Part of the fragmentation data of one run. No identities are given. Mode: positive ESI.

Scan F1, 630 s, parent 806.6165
Tall (33-100%): [806.615]
Short (0-8%): [496.320]

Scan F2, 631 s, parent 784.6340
Tall (33-100%): [276.254]
Medium (8-33%): [259.228; 277.256; 294.265; 328.309; 424.372; 586.555; 587.556; 588.571; 604.563; 605.572; 766.623]
Short (0-8%): [247.223; 260.228; 310.296; 329.312; 394.363; 406.360; 425.375; 589.576; 767.624]

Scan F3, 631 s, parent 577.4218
Tall (33-100%): [577.419]
Medium (8-33%): [339.179; 575.418]
Short (0-8%): [88.082; 123.050; 123.090; 135.089; 137.104; 149.103; 232.039; 259.220; 280.260; 299.177; 323.190; 325.206; 371.166; 574.492; 575.525]

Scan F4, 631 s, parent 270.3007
Tall (33-100%): [186.200; 270.301]
Short (0-8%): [95.053; 102.097; 121.072; 187.202; 226.233; 230.120; 268.243]

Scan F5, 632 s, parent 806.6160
Tall (33-100%): [806.617]
Short (0-8%): [133.072; 226.934; 254.126; 340.223; 358.227; 497.324; 664.543; 735.588; 738.563; 739.581; 746.544; 803.568; 804.552; 804.603; 804.668; 804.873]

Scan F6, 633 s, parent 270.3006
Tall (33-100%): [270.301]
Medium (8-33%): [102.098; 186.200; 226.233]
Short (0-8%): [83.049; 119.056; 184.180; 187.203; 254.233; 268.248]

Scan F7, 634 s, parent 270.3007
Tall (33-100%): [186.200; 270.300]
Short (0-8%): [102.095; 109.072; 148.059; 187.203; 226.237; 227.238]

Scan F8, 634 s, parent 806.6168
Tall (33-100%): [806.615]
Short (0-8%): [98.071; 101.042; 209.063; 226.936; 325.134; 385.276; 389.229; 490.332; 561.511; 589.425; 621.495; 653.481; 724.589; 738.575; 739.558; 803.570; 803.621; 804.493; 804.537; 804.610; 804.878]

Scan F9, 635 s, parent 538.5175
Tall (33-100%): [264.253]
Medium (8-33%): [252.253; 265.256; 282.265]
Short (0-8%): [283.272]

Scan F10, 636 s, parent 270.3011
Tall (33-100%): [186.199; 270.301]
Short (0-8%): [83.052; 97.069; 133.072; 184.183; 187.201; 188.207; 212.136; 226.234; 254.235; 268.254]

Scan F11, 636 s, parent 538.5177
Tall (33-100%): [264.253]
Medium (8-33%): [252.253; 265.257; 282.265]
Short (0-8%): [536.614]

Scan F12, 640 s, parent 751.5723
Tall (33-100%): [751.572]
Short (0-8%): [216.905; 363.177; 469.308; 470.315; 497.350; 515.365; 515.427; 616.510; 617.510; 619.511; 625.436; 667.535; 685.545; 748.565; 749.514; 749.563; 749.608]

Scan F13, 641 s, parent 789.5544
Tall (33-100%): [789.551]
Medium (8-33%): [279.072; 297.085; 729.526; 786.590; 787.591]
Short (0-8%): [124.060; 207.081; 224.185; 226.932; 235.077; 261.060; 280.072; 339.182; 349.188; 353.149; 354.150; 434.975; 617.402; 618.398; 674.466; 677.429; 678.451; 725.561; 730.529; 786.054; 787.047; 787.680]

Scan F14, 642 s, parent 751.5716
Tall (33-100%): [751.572]
Short (0-8%): [175.009; 348.242; 381.190; 387.278; 389.290; 390.288; 427.197; 469.316; 470.308; 515.374; 567.428; 597.450; 615.500; 617.511; 633.468; 681.523; 683.523; 685.542; 686.548; 687.546; 689.576; 709.532; 748.418; 748.557; 749.524; 749.569; 749.622]

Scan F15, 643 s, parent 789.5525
Tall (33-100%): [789.552]
Medium (8-33%): [279.069; 729.532; 786.582]
Short (0-8%): [189.075; 207.082; 216.899; 226.931; 235.080; 261.059; 280.081; 281.095; 297.086; 327.143; 347.163; 347.234; 353.157; 394.133; 505.272; 616.362; 617.395; 618.403; 677.425; 678.441; 730.530; 732.559; 786.504; 787.591]

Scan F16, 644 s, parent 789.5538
Tall (33-100%): [789.554]
Medium (8-33%): [279.071; 297.081; 729.535; 786.584; 787.590]
Short (0-8%): [90.941; 95.051; 158.940; 207.978; 226.931; 235.081; 251.081; 261.066; 281.080; 298.084; 353.146; 387.241; 447.284; 563.453; 617.404; 618.392; 677.426; 678.439; 731.551; 786.049; 787.492; 787.690]

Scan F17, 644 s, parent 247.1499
Tall (33-100%): [124.057]
Medium (8-33%): [107.030; 148.062; 165.089]
Short (0-8%): [116.943; 117.928; 121.042; 135.946; 203.033]

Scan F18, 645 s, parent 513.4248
Tall (33-100%): [513.425]
Medium (8-33%): [256.249; 283.250]
Short (0-8%): [115.933; 158.938; 215.053; 228.217; 257.249; 274.258; 284.254; 311.284; 356.377; 357.387; 511.384]

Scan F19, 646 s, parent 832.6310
Tall (33-100%): [832.632]
Short (0-8%): [158.940; 215.005; 226.936; 341.290; 503.388; 514.425; 563.479; 606.536; 719.475; 768.544; 829.571; 829.651; 830.612]

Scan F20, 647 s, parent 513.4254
Tall (33-100%): [513.425]
Medium (8-33%): [256.248; 283.251]
Short (0-8%): [88.042; 205.177; 228.218; 257.251; 274.258; 284.253; 311.284; 356.385]

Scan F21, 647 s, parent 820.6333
Tall (33-100%): [820.632]
Short (0-8%): [226.930; 379.275; 497.318; 503.347; 753.552; 754.552; 817.592; 817.680; 817.727; 818.558; 818.627; 818.681]

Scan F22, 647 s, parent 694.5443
Tall (33-100%): [438.295; 694.544]
Medium (8-33%): [374.292; 439.297; 630.545; 631.548]
Short (0-8%): [152.040; 322.259; 375.297; 440.300; 632.552; 691.519; 692.536]

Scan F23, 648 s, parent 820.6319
Tall (33-100%): [820.632]
Short (0-8%): [753.554; 754.556; 817.612; 818.570; 818.637]

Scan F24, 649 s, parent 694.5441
Tall (33-100%): [438.295; 694.543]
Medium (8-33%): [374.296; 439.296; 630.543; 692.534]
Short (0-8%): [303.253; 358.295; 375.298; 440.298; 441.290; 631.545; 632.539; 691.460; 691.521]

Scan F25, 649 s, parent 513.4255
Tall (33-100%): [513.425]
Medium (8-33%): [256.246; 283.248]
Short (0-8%): [228.220; 257.252; 282.264; 284.262; 311.281; 356.388; 357.388]

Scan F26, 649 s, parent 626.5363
Tall (33-100%): [626.538]
Medium (8-33%): [84.993; 99.011; 311.210; 624.516]
Short (0-8%): [95.052; 109.070; 111.050; 125.068; 157.024; 209.171; 211.185; 239.220; 241.127; 297.190; 298.195; 312.212; 343.215; 367.273; 370.235; 559.461; 562.506; 565.450; 623.024; 623.466; 623.515; 624.032; 624.452]

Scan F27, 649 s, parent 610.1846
Tall (33-100%): [284.997; 299.049; 355.060; 356.061]
Medium (8-33%): [147.040; 149.019; 167.033; 221.066; 239.077; 240.080; 266.984; 281.037; 357.059; 400.974; 418.992]
Short (0-8%): [73.009; 225.027; 282.038; 283.033; 285.996; 300.049; 301.048; 344.966; 354.269; 415.031; 419.989; 607.541; 608.670]

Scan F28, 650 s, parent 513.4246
Tall (33-100%): [513.424]
Medium (8-33%): [256.249; 283.248]
Short (0-8%): [71.050; 88.042; 95.052; 256.185; 257.252; 274.255; 284.258; 311.282; 356.375; 357.384; 511.203; 511.393]

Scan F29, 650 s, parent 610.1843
Tall (33-100%): [239.078; 299.049; 355.060]
Medium (8-33%): [149.019; 167.031; 221.065; 240.078; 266.983; 281.036; 284.996; 285.997; 356.061; 357.058; 400.976; 415.030; 418.989]
Short (0-8%): [73.010; 147.040; 222.067; 286.992; 300.048; 301.046; 344.966; 354.269; 358.056; 373.073; 401.977; 419.988]

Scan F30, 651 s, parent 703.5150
Tall (33-100%): [703.515]
Medium (8-33%): [591.386]
Short (0-8%): [350.148; 367.127; 434.278; 461.249; 462.278; 479.255; 480.264; 592.390; 593.392; 647.451; 700.527; 700.584; 700.634; 701.529; 701.585; 701.822]

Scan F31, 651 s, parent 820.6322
Tall (33-100%): [820.632]
Short (0-8%): [119.056; 128.113; 159.091; 201.141; 429.356; 497.320; 499.312; 517.381; 518.380; 586.523; 587.520; 817.607; 818.633]

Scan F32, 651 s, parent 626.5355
Tall (33-100%): [626.538]
Medium (8-33%): [84.993; 99.011; 562.511; 623.032; 624.520]
Short (0-8%): [83.051; 144.074; 149.108; 173.108; 223.042; 257.234; 285.206; 290.905; 311.209; 341.199; 367.218; 370.282; 414.967; 541.004; 555.432; 559.467; 565.467; 623.367; 623.409; 623.464; 623.518; 624.024]

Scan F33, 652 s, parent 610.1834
Tall (33-100%): [239.077; 284.996; 299.048; 355.059; 356.060]
Medium (8-33%): [73.009; 149.019; 167.031; 221.065; 240.078; 266.985; 281.038; 285.995; 300.049; 357.059; 400.975; 415.031; 418.990]
Short (0-8%): [147.040; 222.068; 225.025; 241.077; 286.992; 301.048; 344.967; 373.073; 401.976; 419.988]

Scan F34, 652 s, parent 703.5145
Tall (33-100%): [703.515]
Medium (8-33%): [591.383]
Short (0-8%): [149.073; 286.128; 287.134; 295.157; 304.139; 322.153; 350.148; 355.180; 362.917; 367.129; 405.157; 409.381; 434.282; 444.287; 479.259; 495.265; 586.510; 592.396; 593.391; 607.401; 635.513; 700.506; 700.619; 701.538; 701.637; 701.813]

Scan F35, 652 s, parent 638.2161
Tall (33-100%): [84.998; 97.064; 99.011; 151.120; 156.089; 157.025; 158.935; 177.138; 221.170; 226.936; 283.259; 295.176; 297.191; 303.279; 310.302; 323.208; 368.340; 554.997; 567.463; 607.617; 635.138; 635.507; 636.492; 636.634]

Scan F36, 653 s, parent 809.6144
Tall (33-100%): [809.614]
Short (0-8%): [90.941; 115.044; 158.939; 200.933; 226.934; 339.173; 527.357; 528.354; 555.213; 584.257; 671.472; 745.576; 768.566; 806.605; 807.051; 807.596]

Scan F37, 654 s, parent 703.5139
Tall (33-100%): [703.514]
Medium (8-33%): [416.249; 591.385; 701.572]
Short (0-8%): [147.091; 158.938; 184.964; 226.932; 247.112; 263.103; 281.122; 301.197; 352.259; 417.252; 445.297; 479.254; 480.260; 495.258; 551.324; 574.511; 592.396; 593.399; 607.389; 643.610; 700.539; 700.594; 700.629; 701.515]

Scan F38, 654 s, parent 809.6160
Tall (33-100%): [809.615]
Short (0-8%): [135.086; 146.979; 158.941; 226.930; 527.358; 555.211; 583.246; 664.446; 669.429; 670.546; 682.544; 685.470; 739.585; 740.580; 741.569; 806.597; 807.671]

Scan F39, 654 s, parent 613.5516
Tall (33-100%): [613.553]
Short (0-8%): [90.942; 167.029; 207.041; 221.062; 222.066; 226.936; 239.076; 266.985; 281.035; 282.265; 284.998; 285.999; 299.052; 301.046; 355.059; 355.216; 356.061; 357.056; 359.214; 400.983; 402.967; 610.478; 610.513; 611.330; 611.382; 611.421; 611.535]

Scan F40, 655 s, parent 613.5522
Tall (33-100%): [613.552]
Medium (8-33%): [611.535]
Short (0-8%): [73.008; 149.016; 158.935; 207.040; 221.065; 222.064; 239.079; 266.981; 282.270; 284.996; 286.992; 297.192; 299.052; 300.049; 303.013; 355.058; 356.058; 357.055; 357.212; 400.976; 555.422; 559.517; 610.443; 610.492; 610.686; 611.440]

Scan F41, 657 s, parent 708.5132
Tall (33-100%): [495.262; 551.327; 552.331; 607.390; 608.394; 663.455; 664.457]
Medium (8-33%): [439.202; 496.265; 553.333; 609.398; 665.461]
Short (0-8%): [200.935; 440.203; 497.273; 705.526; 706.575; 708.524]

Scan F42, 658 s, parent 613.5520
Tall (33-100%): [613.554]
Medium (8-33%): [611.538]
Short (0-8%): [73.009; 97.072; 106.921; 124.062; 158.939; 223.056; 239.079; 266.984; 282.264; 284.998; 299.044; 310.298; 336.215; 355.055; 355.179; 355.214; 356.060; 356.098; 357.220; 400.976; 546.451; 610.354; 610.523; 611.421]

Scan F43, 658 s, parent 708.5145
Tall (33-100%): [495.263; 551.327; 552.330; 607.392; 608.395; 663.455; 664.459]
Medium (8-33%): [439.197; 496.266; 665.461]
Short (0-8%): [440.200; 497.269; 553.333; 609.399; 708.514]

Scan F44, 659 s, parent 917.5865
Tall (33-100%): [579.260; 607.252; 639.278; 640.281; 885.556; 917.585]
Medium (8-33%): [503.242; 521.267; 552.272; 565.243; 566.251; 580.264; 606.241; 608.256; 641.286; 685.435; 800.545; 886.561; 887.563]
Short (0-8%): [480.241; 504.239; 547.240; 553.272; 609.254; 642.278; 686.436; 799.564; 858.575]

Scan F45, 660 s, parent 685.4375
Tall (33-100%): [685.437]
Short (0-8%): [683.599]

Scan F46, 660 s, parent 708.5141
Tall (33-100%): [495.263; 551.327; 552.330; 607.391; 608.395; 663.455; 664.459]
Medium (8-33%): [439.198; 496.266; 609.398]
Short (0-8%): [440.200; 497.270; 553.334; 665.461; 708.514]

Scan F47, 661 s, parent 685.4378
Tall (33-100%): [685.437]

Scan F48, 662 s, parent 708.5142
Tall (33-100%): [495.262; 551.327; 552.329; 607.391; 608.395; 663.454; 664.458]
Medium (8-33%): [439.197; 496.267; 609.398]
Short (0-8%): [440.202; 497.269; 553.335; 665.462; 708.511]

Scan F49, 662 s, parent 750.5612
Tall (33-100%): [88.077; 495.263; 551.327; 552.328; 607.388; 608.390; 663.456; 664.456]
Medium (8-33%): [87.021; 89.083; 439.195; 496.260; 497.267; 497.342; 609.395; 615.577; 665.456; 750.566]
Short (0-8%): [165.137; 226.930; 447.270; 469.308; 498.347; 551.225; 553.331; 685.446; 747.548; 748.588]

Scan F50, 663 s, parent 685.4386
Tall (33-100%): [685.438]
Short (0-8%): [683.598]

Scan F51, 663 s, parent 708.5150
Tall (33-100%): [495.263; 496.267; 551.328; 552.331; 607.391; 608.394; 663.456]
Medium (8-33%): [439.199; 664.459]
Short (0-8%): [440.204; 497.271; 553.335; 609.395; 665.462; 708.514]

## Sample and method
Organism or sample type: Sarcophyton trocheliophorum
Instrument: maXis
Extract: dichloromethane-methanol (1:1)
Material: soft coral crude extract
Latitude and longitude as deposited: 7.31 N, 134.52 E
Setting: KB Channel
Method: C18 reverse phase, ESI positive, maXis
Dataset: Sarcophyton coral samples from Palau
